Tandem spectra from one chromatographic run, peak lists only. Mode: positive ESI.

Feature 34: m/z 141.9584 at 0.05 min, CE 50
70.065 | 100; 96.081 | 37; 97.968 | 15

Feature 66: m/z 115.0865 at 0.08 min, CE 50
70.065 | 100; 97.359 | 6; 115.087 | 11

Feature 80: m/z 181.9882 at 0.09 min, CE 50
52.336 | 72; 73.425 | 84; 123.735 | 100; 136.076 | 92

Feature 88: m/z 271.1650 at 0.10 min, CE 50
57.580 | 16; 58.593 | 15; 87.002 | 14; 121.742 | 17; 171.266 | 14; 228.412 | 100

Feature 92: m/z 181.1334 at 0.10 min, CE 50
44.997 | 65; 70.065 | 100; 75.901 | 60; 181.136 | 69

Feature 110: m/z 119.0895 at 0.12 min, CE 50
41.139 | 37; 57.797 | 44; 58.895 | 37; 72.476 | 41; 73.084 | 100; 98.334 | 47; 113.323 | 43

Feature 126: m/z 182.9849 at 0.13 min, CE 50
58.845 | 78; 59.635 | 96; 70.065 | 100; 77.001 | 79; 77.788 | 74; 86.419 | 71; 114.439 | 81

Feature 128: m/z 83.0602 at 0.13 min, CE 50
42.034 | 37; 83.060 | 100

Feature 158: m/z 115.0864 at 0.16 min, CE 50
45.734 | 8; 65.629 | 9; 68.595 | 8; 70.065 | 100; 111.841 | 9; 115.086 | 10

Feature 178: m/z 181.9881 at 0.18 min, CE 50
74.056 | 54; 91.055 | 50; 115.911 | 49; 136.076 | 100

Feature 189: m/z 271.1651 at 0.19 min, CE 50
55.503 | 30; 65.808 | 31; 70.065 | 48; 81.878 | 38; 82.905 | 34; 83.821 | 30; 94.629 | 40; 119.236 | 31; 228.428 | 100

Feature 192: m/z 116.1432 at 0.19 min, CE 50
70.065 | 100

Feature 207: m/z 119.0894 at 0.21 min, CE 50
48.833 | 43; 63.058 | 43; 64.070 | 40; 71.766 | 40; 73.084 | 100; 113.310 | 43

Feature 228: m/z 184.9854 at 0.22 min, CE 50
49.181 | 82; 49.731 | 86; 58.646 | 95; 67.165 | 96; 68.843 | 100; 69.741 | 85; 93.990 | 85; 140.679 | 84; 140.904 | 85

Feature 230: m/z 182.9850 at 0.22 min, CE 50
72.081 | 100; 83.048 | 90; 90.903 | 88

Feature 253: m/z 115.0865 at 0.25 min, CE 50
42.947 | 7; 45.819 | 6; 47.140 | 7; 70.065 | 100; 98.794 | 7; 100.285 | 7; 111.580 | 7; 115.087 | 14

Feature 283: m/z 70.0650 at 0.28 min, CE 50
41.038 | 1; 70.065 | 100

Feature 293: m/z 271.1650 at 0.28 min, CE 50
60.013 | 13; 70.065 | 23; 74.436 | 15; 80.641 | 13; 86.584 | 15; 86.591 | 14; 112.075 | 15; 115.621 | 16; 228.418 | 100

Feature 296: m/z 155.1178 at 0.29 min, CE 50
101.155 | 100

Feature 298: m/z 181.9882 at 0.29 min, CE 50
52.060 | 71; 54.005 | 60; 91.054 | 92; 136.075 | 100; 178.915 | 75

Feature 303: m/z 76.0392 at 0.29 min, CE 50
50.053 | 58; 76.039 | 100

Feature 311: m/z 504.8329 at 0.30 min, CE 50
53.547 | 36; 79.866 | 32; 156.400 | 31; 163.612 | 36; 193.811 | 37; 228.401 | 69; 228.427 | 100; 260.046 | 36; 327.599 | 39

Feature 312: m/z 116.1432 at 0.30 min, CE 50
70.065 | 100

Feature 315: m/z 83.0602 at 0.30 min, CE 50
42.034 | 38; 83.060 | 100

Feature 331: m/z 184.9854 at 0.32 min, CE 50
59.823 | 88; 63.576 | 90; 70.065 | 84; 101.458 | 100; 116.538 | 84; 124.612 | 90; 125.676 | 76; 152.706 | 90; 166.238 | 92; 179.065 | 87

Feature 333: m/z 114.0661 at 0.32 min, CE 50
44.049 | 96; 68.050 | 79; 114.066 | 100

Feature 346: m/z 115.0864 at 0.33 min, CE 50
41.070 | 7; 59.080 | 7; 70.065 | 100; 98.900 | 7

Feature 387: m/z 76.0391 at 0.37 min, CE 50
76.039 | 100

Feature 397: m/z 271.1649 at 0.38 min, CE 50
51.452 | 18; 70.065 | 33; 97.944 | 19; 126.420 | 19; 228.407 | 100

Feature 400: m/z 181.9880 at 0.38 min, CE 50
62.284 | 85; 99.900 | 100; 109.076 | 83; 149.442 | 75

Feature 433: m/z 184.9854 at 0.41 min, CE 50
42.879 | 89; 43.723 | 100; 66.696 | 84; 68.329 | 98; 98.009 | 85

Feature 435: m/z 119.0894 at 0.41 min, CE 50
44.388 | 54; 46.500 | 57; 56.291 | 69; 58.696 | 72; 63.094 | 60; 73.084 | 100; 87.630 | 69

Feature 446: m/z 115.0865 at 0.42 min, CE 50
50.471 | 6; 57.657 | 8; 70.065 | 100; 109.319 | 7; 115.087 | 11

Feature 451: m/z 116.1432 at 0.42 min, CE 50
70.065 | 100

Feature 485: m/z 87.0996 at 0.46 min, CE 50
41.351 | 41; 60.325 | 43; 66.781 | 44; 72.267 | 44; 87.100 | 100

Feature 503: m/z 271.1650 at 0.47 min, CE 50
52.584 | 49; 64.322 | 44; 70.065 | 100; 219.078 | 51; 228.419 | 97

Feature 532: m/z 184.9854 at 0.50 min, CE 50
42.886 | 81; 44.807 | 90; 65.766 | 84; 95.193 | 100; 116.973 | 92; 128.043 | 87

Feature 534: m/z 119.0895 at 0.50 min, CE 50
55.633 | 79; 56.860 | 70; 73.084 | 100; 95.170 | 75; 95.180 | 69; 99.139 | 65; 103.373 | 60; 106.650 | 70

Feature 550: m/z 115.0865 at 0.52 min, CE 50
40.339 | 7; 43.689 | 7; 46.965 | 6; 47.567 | 7; 49.318 | 9; 59.275 | 7; 70.065 | 100; 101.762 | 7; 115.087 | 18

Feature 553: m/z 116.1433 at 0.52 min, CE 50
70.065 | 100

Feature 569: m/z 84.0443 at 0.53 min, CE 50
56.049 | 86; 84.044 | 100

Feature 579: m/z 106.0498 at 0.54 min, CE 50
60.044 | 100

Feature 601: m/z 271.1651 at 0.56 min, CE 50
65.930 | 62; 70.065 | 100; 155.880 | 56; 164.086 | 70

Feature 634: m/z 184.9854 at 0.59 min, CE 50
45.384 | 97; 124.817 | 100; 137.932 | 88

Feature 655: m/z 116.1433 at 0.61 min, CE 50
70.065 | 100

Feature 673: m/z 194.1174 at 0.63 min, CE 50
113.959 | 39; 135.044 | 100; 136.819 | 36; 185.964 | 38

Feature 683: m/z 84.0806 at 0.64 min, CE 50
56.049 | 25; 84.081 | 100

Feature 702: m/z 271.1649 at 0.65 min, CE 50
80.350 | 43; 88.288 | 53; 112.543 | 47; 123.702 | 44; 126.694 | 51; 211.859 | 42; 228.404 | 93; 228.432 | 100

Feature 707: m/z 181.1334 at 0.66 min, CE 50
57.611 | 70; 61.695 | 76; 65.145 | 75; 70.065 | 100; 104.892 | 75; 179.301 | 72; 181.135 | 90

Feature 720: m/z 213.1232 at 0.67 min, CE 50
116.768 | 100

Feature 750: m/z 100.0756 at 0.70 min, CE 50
56.049 | 16; 100.076 | 100

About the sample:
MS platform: Thermo Orbitrap Exploris 240
Run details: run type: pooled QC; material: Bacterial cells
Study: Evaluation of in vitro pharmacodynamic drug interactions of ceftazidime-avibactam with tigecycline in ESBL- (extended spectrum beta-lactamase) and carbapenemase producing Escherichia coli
